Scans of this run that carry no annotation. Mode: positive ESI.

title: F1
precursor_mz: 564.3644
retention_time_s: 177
peak_list:
  564.3578: 100
  549.3297: 12
  548.3385: 42
  547.3317: 72
  521.0914: 15
  472.1431: 14
  465.0777: 15
  459.2713: 21
  415.2397: 14
  387.1410: 13
  343.1199: 15
  283.1541: 12
  265.1728: 14
  265.1470: 15
  211.1279: 12
  202.9669: 14
  178.1131: 12
  177.0920: 13
  175.1060: 15
  136.9098: 12
  133.0848: 34
  101.0631: 17

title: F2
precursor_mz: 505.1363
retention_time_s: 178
peak_list:
  505.1310: 100
  502.2158: 16
  502.1176: 14
  499.8706: 14
  495.8671: 18
  462.1631: 14
  443.1689: 19
  346.1416: 21
  341.1389: 14
  303.1250: 18
  285.8391: 15
  265.1373: 19
  265.1122: 14
  227.1007: 18
  221.0770: 16
  209.1503: 25
  205.0502: 15
  191.1399: 26
  181.0518: 23
  137.0960: 27
  133.1058: 15
  99.0405: 16

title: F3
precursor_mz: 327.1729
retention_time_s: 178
peak_list:
  327.1691: 100
  325.1933: 29
  317.1894: 23
  316.1773: 21
  296.1354: 20
  285.2760: 23
  285.0422: 21
  263.1489: 26
  252.1228: 26
  243.1160: 20
  242.1395: 24
  235.0325: 23
  230.1188: 20
  225.1107: 22
  218.1160: 23
  199.0587: 36
  193.1616: 27
  177.1103: 32
  175.1031: 21
  133.0808: 26
  110.9970: 23
  99.0464: 22

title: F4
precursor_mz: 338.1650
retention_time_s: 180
peak_list:
  338.1609: 100
  336.1541: 6
  335.1553: 6
  328.1725: 12
  327.6645: 10
  327.2595: 6
  327.1712: 20
  319.1557: 6
  311.0833: 7
  308.1732: 8
  303.1490: 8
  296.1624: 5
  287.1458: 6
  285.0688: 6
  283.1534: 7
  271.1605: 7
  230.1035: 7
  208.0991: 6
  200.0988: 5
  186.0911: 15
  145.0971: 6
  132.8601: 6

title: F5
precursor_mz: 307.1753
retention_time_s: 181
peak_list:
  305.1554: 100
  305.1332: 55
  296.6870: 49
  295.0028: 48
  291.1493: 48
  289.1586: 52
  271.0524: 48
  267.0209: 49
  249.1025: 59
  237.0352: 60
  236.1750: 61
  219.0253: 54
  211.1132: 52
  210.9873: 51
  188.1030: 49
  171.0840: 56
  170.0418: 52
  165.1212: 53
  154.0977: 60
  151.0373: 51
  144.0730: 66
  111.0432: 61

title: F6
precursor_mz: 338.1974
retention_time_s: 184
peak_list:
  329.6849: 47
  329.1867: 100
  328.1715: 13
  327.1952: 13
  321.0898: 13
  318.6978: 15
  316.1755: 15
  285.1645: 20
  283.1691: 14
  283.0835: 15
  261.1337: 20
  252.1287: 14
  241.1336: 13
  228.1277: 14
  219.1255: 38
  217.1109: 15
  210.1165: 16
  197.1090: 30
  175.1059: 14
  144.0779: 13
  140.9442: 17
  133.0843: 17

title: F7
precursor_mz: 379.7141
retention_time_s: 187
peak_list:
  372.1998: 15
  371.6976: 33
  371.1973: 100
  368.7233: 18
  360.2007: 22
  349.1817: 15
  349.0616: 9
  340.7001: 9
  333.1690: 10
  327.9838: 10
  307.1472: 9
  304.1480: 9
  296.1485: 9
  274.1424: 9
  262.1361: 13
  230.1139: 16
  218.0983: 9
  210.1167: 13
  205.0872: 9
  183.1519: 9
  168.2171: 9
  133.0834: 17

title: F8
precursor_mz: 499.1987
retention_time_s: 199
peak_list:
  499.1923: 100
  497.2880: 9
  497.1761: 13
  496.1815: 9
  479.2332: 16
  478.7207: 11
  478.2224: 18
  458.1754: 9
  456.1689: 8
  445.2411: 11
  438.2474: 9
  393.2060: 8
  314.1095: 8
  313.0832: 16
  279.0261: 9
  241.1405: 8
  240.1306: 9
  217.1060: 9
  193.0509: 9
  151.0392: 9
  129.9492: 8
  100.9949: 8

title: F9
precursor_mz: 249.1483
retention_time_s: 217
peak_list:
  247.2919: 64
  247.0886: 87
  246.1509: 27
  231.1041: 89
  226.1091: 76
  223.0997: 49
  221.1036: 35
  215.1721: 73
  198.0940: 65
  198.0352: 73
  181.1348: 100
  169.0881: 67
  167.0653: 60
  163.1553: 89
  111.0809: 73

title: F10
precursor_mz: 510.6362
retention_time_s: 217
peak_list:
  509.0178: 74
  508.9664: 93
  508.2639: 53
  496.2968: 53
  483.3347: 68
  481.2498: 52
  449.7840: 54
  417.2409: 53
  375.2007: 74
  363.2051: 60
  355.8542: 52
  343.8682: 58
  287.1521: 56
  272.1511: 67
  221.1406: 100
  214.0497: 59
  197.0841: 53
  156.9668: 59
  155.0674: 63
  149.0626: 53
  133.0854: 96
  91.0448: 54

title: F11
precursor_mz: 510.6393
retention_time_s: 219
peak_list:
  508.2441: 55
  507.2605: 49
  497.3926: 69
  491.1408: 51
  486.0949: 56
  485.6650: 61
  481.1755: 59
  445.1488: 53
  426.2445: 54
  417.2774: 70
  380.2016: 49
  351.2029: 51
  311.8211: 58
  279.1592: 64
  221.0858: 62
  180.0596: 58
  177.0943: 55
  135.0854: 54
  133.0860: 100
  120.0891: 53
  100.0451: 51
  92.0464: 63

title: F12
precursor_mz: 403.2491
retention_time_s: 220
peak_list:
  383.1425: 37
  380.1473: 32
  339.1129: 33
  326.1243: 45
  324.1637: 34
  317.1171: 100
  296.1113: 37
  290.0841: 32
  245.1434: 33
  244.1504: 32
  243.1573: 58
  231.0103: 33
  227.0947: 31
  221.1373: 70
  199.1261: 88
  197.8111: 44
  177.1099: 67
  158.9971: 35
  155.0987: 31
  146.0938: 35
  133.0882: 62
  124.0795: 84

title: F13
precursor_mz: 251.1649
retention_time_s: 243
peak_list:
  251.1622: 100
  249.2018: 6
  249.1405: 11
  249.0730: 11
  218.0516: 13
  205.0989: 13
  197.9262: 11
  194.9972: 10
  191.1754: 8
  187.1056: 14
  177.9697: 10
  167.1066: 12
  146.0386: 7
  111.0769: 19

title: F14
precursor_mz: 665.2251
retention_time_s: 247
peak_list:
  665.2225: 100
  647.3394: 38
  645.8780: 42
  588.6458: 39
  538.1740: 37
  489.1759: 38
  451.2330: 37
  430.0002: 46
  371.1525: 43
  369.1232: 41
  365.1503: 45
  319.9388: 51
  292.0672: 37
  284.1794: 44
  207.1388: 37
  199.1177: 37
  191.0680: 43
  183.0497: 37
  179.0717: 38
  167.0911: 37
  166.8750: 50
  135.0832: 41

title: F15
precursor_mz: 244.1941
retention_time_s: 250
peak_list:
  242.1056: 39
  227.7671: 29
  227.1878: 33
  227.1608: 46
  226.1739: 100
  216.2391: 33
  198.1753: 45
  179.0491: 23
  172.8300: 34
  171.1023: 36
  165.1391: 37
  156.1376: 30
  148.0972: 37
  127.1178: 39
  111.0831: 44

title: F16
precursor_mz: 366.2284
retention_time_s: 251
peak_list:
  366.2260: 100
  364.7091: 16
  364.2000: 18
  364.1734: 12
  363.1828: 13
  349.2258: 12
  346.1383: 12
  344.8288: 12
  335.1851: 12
  334.1329: 12
  314.9077: 16
  307.1337: 11
  306.0813: 15
  301.1363: 13
  289.0551: 14
  270.9512: 12
  267.1026: 13
  236.0867: 13
  167.0655: 12
  156.0930: 12
  130.0107: 14
  123.0461: 13

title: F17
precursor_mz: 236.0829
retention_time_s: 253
peak_list:
  236.0804: 100
  221.0358: 6
  220.1618: 8
  203.1427: 7
  203.0576: 9
  201.1281: 6
  192.1370: 6
  189.1501: 8
  185.0099: 8
  183.0471: 8
  181.0574: 8
  167.1118: 8
  164.9833: 7
  163.0774: 11
  155.0749: 7
  148.9972: 8
  145.0265: 9
  137.0589: 7
  116.9628: 6
  105.0326: 6
  100.9940: 6
  97.0680: 7

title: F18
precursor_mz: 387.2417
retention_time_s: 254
peak_list:
  372.2231: 82
  371.1872: 79
  370.1335: 100
  367.1072: 73
  344.6587: 80
  341.1024: 93
  325.3296: 71
  312.0253: 93
  308.0721: 82
  301.0636: 79
  283.1070: 95
  277.0884: 75
  270.1686: 98
  265.1091: 93
  260.1456: 73
  258.0825: 95
  245.1623: 75
  229.1118: 91
  148.0488: 71
  147.0528: 71
  134.0374: 98
  113.0932: 71

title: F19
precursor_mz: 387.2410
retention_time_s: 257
peak_list:
  387.2416: 86
  385.1826: 49
  369.2331: 100
  369.1288: 57
  344.1783: 53
  340.1216: 60
  321.1181: 53
  302.3148: 54
  262.0653: 56
  258.0855: 56
  251.0807: 48
  240.0722: 48
  211.0612: 55
  209.1112: 60
  207.0729: 48
  198.0436: 55
  181.0840: 54
  179.0730: 55
  167.0708: 61
  157.1065: 51
  155.1048: 57
  142.1850: 64

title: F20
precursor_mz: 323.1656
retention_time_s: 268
peak_list:
  321.1604: 57
  307.1871: 90
  295.1612: 100
  289.1490: 64
  287.1693: 62
  266.1497: 50
  264.1050: 72
  261.1346: 50
  260.9642: 71
  244.0693: 81
  221.0382: 57
  212.0305: 81
  203.1280: 28
  201.1756: 84
  199.2045: 67
  191.1475: 67
  154.9782: 66
  143.0832: 69
  140.9652: 74
  131.0814: 38
  131.0518: 59
  109.0825: 86

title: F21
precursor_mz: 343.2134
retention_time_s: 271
peak_list:
  341.2599: 79
  341.1313: 64
  328.2430: 79
  309.1977: 69
  283.0831: 66
  282.2299: 79
  269.2106: 84
  253.2154: 100
  247.1697: 71
  235.2086: 82
  217.1646: 81
  213.1100: 63
  204.1732: 81
  203.1564: 81
  187.0698: 82
  155.1022: 89
  149.0989: 69
  132.0813: 61
  127.0727: 74
  124.8726: 68
  123.1219: 76
  118.0844: 82

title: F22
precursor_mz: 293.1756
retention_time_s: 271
peak_list:
  277.0846: 54
  275.2194: 62
  248.1625: 41
  247.1697: 36
  237.1300: 55
  235.1256: 44
  233.1171: 58
  227.0615: 56
  217.0883: 58
  201.2067: 47
  196.0546: 44
  174.9897: 45
  162.9697: 52
  162.8274: 33
  161.0572: 43
  160.1308: 100
  158.1160: 53
  118.0650: 38
  112.1110: 86
  111.0808: 34
  109.0639: 48
  108.0520: 65

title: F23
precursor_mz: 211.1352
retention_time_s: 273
peak_list:
  211.1349: 99
  209.1660: 39
  209.0841: 40
  204.0712: 50
  195.1275: 39
  194.1228: 33
  193.1175: 100
  179.0785: 47
  162.1022: 54
  159.1211: 54
  158.1085: 33
  157.1023: 45
  156.0706: 46
  155.1099: 35
  153.0915: 40
  149.1381: 53
  148.0610: 45
  139.0769: 37
  133.0990: 38
  132.0564: 35
  119.1055: 40
  112.0817: 32

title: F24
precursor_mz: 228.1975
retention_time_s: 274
peak_list:
  228.1971: 100
  222.1200: 52
  211.1701: 45
  211.1428: 59
  211.1237: 44
  209.1142: 44
  208.1340: 41
  208.0364: 40
  201.9389: 38
  187.9668: 43
  187.1219: 49
  186.9667: 51
  185.1046: 48
  177.8661: 51
  175.1454: 42
  171.0634: 48
  165.0267: 51
  157.9834: 42
  151.1450: 44
  143.1026: 40
  138.9713: 40
  127.9337: 43

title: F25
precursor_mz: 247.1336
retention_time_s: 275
peak_list:
  247.1307: 100
  213.2033: 56
  205.2556: 19
  167.9876: 45
  151.0080: 25
  139.0768: 49
  121.0988: 34

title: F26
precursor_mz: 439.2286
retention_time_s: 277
peak_list:
  439.2327: 100
  437.2191: 80
  421.2511: 54
  420.1285: 39
  419.9287: 39
  398.6754: 46
  377.1542: 50
  347.0126: 39
  283.1472: 41
  275.2031: 50
  240.1248: 36
  235.1396: 44
  232.1766: 45
  226.0256: 45
  219.1315: 48
  193.0678: 38
  189.1008: 41
  177.0522: 48
  166.0894: 42
  158.9576: 43
  134.1089: 50
  124.0824: 45

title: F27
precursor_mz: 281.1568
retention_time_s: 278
peak_list:
  281.1567: 100
  279.1567: 28
  275.1639: 38
  263.2041: 27
  244.1508: 25
  240.1095: 36
  239.1229: 32
  224.1565: 24
  223.1000: 39
  213.0989: 27
  211.0723: 66
  210.0622: 29
  202.0835: 33
  199.0702: 25
  195.0862: 44
  186.9396: 29
  176.0131: 31
  168.0597: 28
  152.0861: 27
  151.0571: 32
  129.0707: 31
  127.1538: 31

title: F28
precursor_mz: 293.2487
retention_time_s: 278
peak_list:
  291.1533: 79
  291.1194: 43
  274.2140: 51
  273.2196: 44
  258.1978: 59
  255.1210: 62
  251.9711: 44
  236.1326: 45
  235.1763: 53
  219.1374: 58
  211.0643: 52
  184.1015: 65
  181.1298: 45
  174.9586: 39
  161.0601: 46
  160.1647: 46
  160.1322: 100
  143.1288: 38
  142.1258: 51
  139.1122: 44
  115.0893: 61
  93.0670: 44

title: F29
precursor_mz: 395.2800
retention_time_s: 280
peak_list:
  395.2839: 35
  393.3683: 42
  393.2589: 100
  393.2274: 40
  393.2019: 36
  379.2751: 38
  377.2601: 56
  377.1889: 37
  377.1464: 36
  357.0908: 33
  334.2128: 40
  332.1966: 39
  311.1576: 39
  295.2269: 51
  277.2209: 40
  271.0722: 32
  228.1548: 41
  207.1418: 31
  173.1311: 33
  147.1156: 54
  112.0522: 41
  106.0754: 46

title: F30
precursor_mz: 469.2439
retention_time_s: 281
peak_list:
  469.2408: 100
  467.2448: 25
  466.3320: 16
  466.2504: 24
  461.1634: 18
  451.2422: 16
  397.3298: 17
  393.2345: 19
  391.6811: 19
  391.2755: 19
  303.1498: 16
  295.2290: 19
  293.1332: 17
  275.1937: 17
  265.1839: 18
  265.1062: 17
  251.0811: 18
  233.1178: 23
  227.1192: 16
  223.9928: 18
  155.0976: 19
  123.0427: 17

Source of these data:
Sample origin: Homo sapiens
Acquired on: maXis
Preparation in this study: Moist swabs (50% ethanol), extracted in ethanol-water (1:1); reverse-phase C18 LC, ESI positive, Bruker maXis Impact MS/MS.
Material: skin swab
Extract: ethanol-water (1:1)
Method: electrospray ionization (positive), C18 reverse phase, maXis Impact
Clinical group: healthy
Data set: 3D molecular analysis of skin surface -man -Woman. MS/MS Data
